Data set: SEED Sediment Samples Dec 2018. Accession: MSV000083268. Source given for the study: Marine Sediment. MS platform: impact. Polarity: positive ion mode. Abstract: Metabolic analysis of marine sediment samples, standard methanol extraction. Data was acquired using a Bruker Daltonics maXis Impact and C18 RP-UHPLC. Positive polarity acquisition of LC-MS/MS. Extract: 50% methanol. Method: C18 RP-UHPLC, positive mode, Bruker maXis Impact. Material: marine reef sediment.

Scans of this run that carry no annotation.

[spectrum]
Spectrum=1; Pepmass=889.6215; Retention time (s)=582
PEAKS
1) peak 227.199 / 2
2) peak 228.202 / 1
3) peak 889.622 / 100

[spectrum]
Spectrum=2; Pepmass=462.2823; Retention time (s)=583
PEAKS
1) peak 160.974 / 5
2) peak 161.045 / 4
3) peak 162.988 / 9
4) peak 164.984 / 3
5) peak 205.003 / 4
6) peak 207.013 / 20
7) peak 209.008 / 8
8) peak 227.199 / 100
9) peak 228.202 / 18
10) peak 249.027 / 3
11) peak 251.040 / 17
12) peak 253.035 / 8
13) peak 277.056 / 3
14) peak 279.070 / 6
15) peak 295.068 / 14
16) peak 297.061 / 7
17) peak 321.084 / 4
18) peak 323.094 / 5
19) peak 339.092 / 10
20) peak 341.087 / 4
21) peak 383.120 / 9
22) peak 427.149 / 7

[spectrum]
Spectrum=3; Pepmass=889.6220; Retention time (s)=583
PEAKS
1) peak 227.199 / 2
2) peak 228.202 / 1
3) peak 889.622 / 100

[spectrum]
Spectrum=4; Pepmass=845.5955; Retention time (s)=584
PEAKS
1) peak 227.199 / 1
2) peak 228.202 / 1
3) peak 845.596 / 100

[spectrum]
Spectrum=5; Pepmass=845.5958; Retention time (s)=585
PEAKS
1) peak 227.199 / 2
2) peak 228.202 / 1
3) peak 845.597 / 100

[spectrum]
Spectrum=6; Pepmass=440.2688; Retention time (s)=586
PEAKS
1) peak 95.085 / 7
2) peak 160.973 / 5
3) peak 162.988 / 16
4) peak 164.985 / 5
5) peak 181.001 / 4
6) peak 204.997 / 8
7) peak 207.014 / 21
8) peak 209.011 / 8
9) peak 227.197 / 100
10) peak 228.200 / 15
11) peak 249.026 / 6
12) peak 251.040 / 29
13) peak 253.034 / 11
14) peak 295.066 / 16
15) peak 297.061 / 8
16) peak 321.083 / 5
17) peak 339.090 / 12
18) peak 341.085 / 8
19) peak 383.123 / 14
20) peak 384.126 / 7
21) peak 427.151 / 6
22) peak 429.139 / 6

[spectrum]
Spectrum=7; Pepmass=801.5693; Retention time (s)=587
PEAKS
1) peak 227.199 / 1
2) peak 228.202 / 1
3) peak 801.569 / 100

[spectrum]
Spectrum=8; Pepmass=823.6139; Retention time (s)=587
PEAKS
1) peak 227.199 / 100
2) peak 228.202 / 15
3) peak 307.264 / 2
4) peak 523.363 / 2
5) peak 819.550 / 7
6) peak 820.550 / 13
7) peak 821.612 / 29
8) peak 823.625 / 4

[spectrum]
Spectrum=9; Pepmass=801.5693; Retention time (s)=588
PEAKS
1) peak 227.199 / 1
2) peak 801.569 / 100

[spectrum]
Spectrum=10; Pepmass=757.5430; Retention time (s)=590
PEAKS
1) peak 227.199 / 1
2) peak 757.544 / 100

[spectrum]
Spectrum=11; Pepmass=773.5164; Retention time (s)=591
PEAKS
1) peak 80.949 / 1
2) peak 284.812 / 1
3) peak 773.517 / 100

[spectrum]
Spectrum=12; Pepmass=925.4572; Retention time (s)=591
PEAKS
1) peak 757.543 / 100
2) peak 758.547 / 43
3) peak 759.550 / 11
4) peak 922.009 / 15
5) peak 923.015 / 5

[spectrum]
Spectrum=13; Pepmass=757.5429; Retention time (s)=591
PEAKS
1) peak 227.199 / 1
2) peak 757.543 / 100

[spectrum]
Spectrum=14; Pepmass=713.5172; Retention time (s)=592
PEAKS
1) peak 713.516 / 100

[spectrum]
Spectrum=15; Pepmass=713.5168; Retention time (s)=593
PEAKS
1) peak 713.517 / 100
2) peak 713.874 / 1

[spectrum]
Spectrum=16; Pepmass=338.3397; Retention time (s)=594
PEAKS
1) peak 67.054 / 28
2) peak 69.068 / 43
3) peak 71.084 / 29
4) peak 72.078 / 34
5) peak 80.947 / 30
6) peak 83.085 / 56
7) peak 95.085 / 40
8) peak 97.099 / 100
9) peak 100.074 / 84
10) peak 102.089 / 38
11) peak 111.117 / 31
12) peak 114.088 / 51
13) peak 121.099 / 45
14) peak 123.114 / 35
15) peak 135.114 / 47
16) peak 139.111 / 37
17) peak 142.119 / 29
18) peak 149.130 / 42
19) peak 167.139 / 26
20) peak 184.886 / 44
21) peak 296.334 / 33

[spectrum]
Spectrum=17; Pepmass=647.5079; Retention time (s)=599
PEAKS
1) peak 140.902 / 10
2) peak 147.117 / 20
3) peak 148.930 / 8
4) peak 184.886 / 15
5) peak 189.162 / 9
6) peak 190.896 / 11
7) peak 227.200 / 100
8) peak 228.204 / 10
9) peak 284.815 / 18
10) peak 291.109 / 18
11) peak 342.773 / 11
12) peak 347.177 / 34
13) peak 348.177 / 12
14) peak 441.289 / 38
15) peak 442.294 / 14

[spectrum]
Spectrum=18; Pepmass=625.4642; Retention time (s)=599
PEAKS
1) peak 393.970 / 1
2) peak 475.992 / 1
3) peak 477.988 / 1
4) peak 540.005 / 2
5) peak 558.014 / 1
6) peak 622.028 / 16
7) peak 623.030 / 4
8) peak 625.464 / 100

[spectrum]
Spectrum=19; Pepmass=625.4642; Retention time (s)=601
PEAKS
1) peak 393.969 / 3
2) peak 455.985 / 3
3) peak 475.992 / 3
4) peak 477.987 / 5
5) peak 540.004 / 13
6) peak 541.008 / 2
7) peak 558.014 / 4
8) peak 622.027 / 100
9) peak 623.030 / 25
10) peak 625.464 / 94

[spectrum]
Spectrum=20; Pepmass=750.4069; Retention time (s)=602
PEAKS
1) peak 693.349 / 3
2) peak 709.377 / 100
3) peak 710.381 / 48
4) peak 711.378 / 60
5) peak 712.378 / 16
6) peak 713.387 / 3

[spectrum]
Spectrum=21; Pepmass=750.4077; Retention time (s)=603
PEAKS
1) peak 80.946 / 2
2) peak 190.896 / 2
3) peak 284.813 / 3
4) peak 709.380 / 100
5) peak 710.381 / 49
6) peak 711.378 / 45
7) peak 712.382 / 16
8) peak 713.387 / 2

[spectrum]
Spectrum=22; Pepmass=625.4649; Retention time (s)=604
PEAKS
1) peak 393.969 / 3
2) peak 455.985 / 3
3) peak 475.992 / 2
4) peak 477.988 / 4
5) peak 540.005 / 13
6) peak 541.009 / 2
7) peak 558.015 / 4
8) peak 622.027 / 100
9) peak 623.031 / 24

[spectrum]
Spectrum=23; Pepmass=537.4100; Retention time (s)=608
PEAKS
1) peak 80.948 / 2
2) peak 184.886 / 2
3) peak 242.851 / 2
4) peak 256.261 / 18
5) peak 257.270 / 2
6) peak 274.277 / 2
7) peak 281.291 / 2
8) peak 282.276 / 12
9) peak 283.261 / 10
10) peak 284.293 / 12
11) peak 284.812 / 2
12) peak 285.300 / 2
13) peak 299.298 / 4
14) peak 311.294 / 15
15) peak 312.296 / 3
16) peak 318.791 / 4
17) peak 363.786 / 3
18) peak 371.163 / 3
19) peak 408.785 / 2
20) peak 426.797 / 3
21) peak 453.779 / 2
22) peak 537.412 / 100

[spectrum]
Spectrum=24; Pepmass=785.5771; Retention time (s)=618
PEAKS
1) peak 107.966 / 2
2) peak 140.068 / 3
3) peak 284.810 / 9
4) peak 285.816 / 3
5) peak 307.264 / 3
6) peak 342.770 / 3
7) peak 354.080 / 2
8) peak 783.184 / 3
9) peak 785.573 / 100

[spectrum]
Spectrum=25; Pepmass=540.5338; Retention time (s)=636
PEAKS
1) peak 80.948 / 5
2) peak 140.066 / 6
3) peak 256.262 / 77
4) peak 257.264 / 14
5) peak 274.274 / 6
6) peak 281.289 / 5
7) peak 282.277 / 23
8) peak 283.262 / 42
9) peak 284.295 / 38
10) peak 285.296 / 12
11) peak 302.308 / 6
12) peak 311.293 / 56
13) peak 312.296 / 9
14) peak 537.269 / 5
15) peak 540.534 / 100

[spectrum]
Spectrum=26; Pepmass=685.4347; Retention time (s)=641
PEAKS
1) peak 82.944 / 3
2) peak 206.888 / 4
3) peak 569.383 / 14
4) peak 570.384 / 5
5) peak 683.440 / 4
6) peak 683.523 / 4
7) peak 685.435 / 100

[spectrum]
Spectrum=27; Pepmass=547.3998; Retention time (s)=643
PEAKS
1) peak 90.972 / 8
2) peak 132.983 / 8
3) peak 184.887 / 14
4) peak 193.011 / 56
5) peak 209.075 / 10
6) peak 298.356 / 9
7) peak 305.138 / 100
8) peak 306.141 / 15
9) peak 544.384 / 12
10) peak 545.362 / 24
11) peak 545.396 / 23

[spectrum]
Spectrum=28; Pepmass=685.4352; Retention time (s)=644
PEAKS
1) peak 80.947 / 3
2) peak 175.033 / 3
3) peak 184.887 / 3
4) peak 619.533 / 6
5) peak 620.538 / 2
6) peak 682.466 / 3
7) peak 683.426 / 3
8) peak 685.437 / 100

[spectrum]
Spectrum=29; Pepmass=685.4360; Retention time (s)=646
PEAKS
1) peak 158.963 / 3
2) peak 216.923 / 3
3) peak 342.775 / 3
4) peak 619.518 / 6
5) peak 685.434 / 100

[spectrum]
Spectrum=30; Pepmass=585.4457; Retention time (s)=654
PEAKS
1) peak 80.949 / 3
2) peak 82.944 / 2
3) peak 138.906 / 2
4) peak 158.959 / 4
5) peak 252.957 / 2
6) peak 529.387 / 6
7) peak 530.396 / 3
8) peak 558.019 / 3
9) peak 585.447 / 100
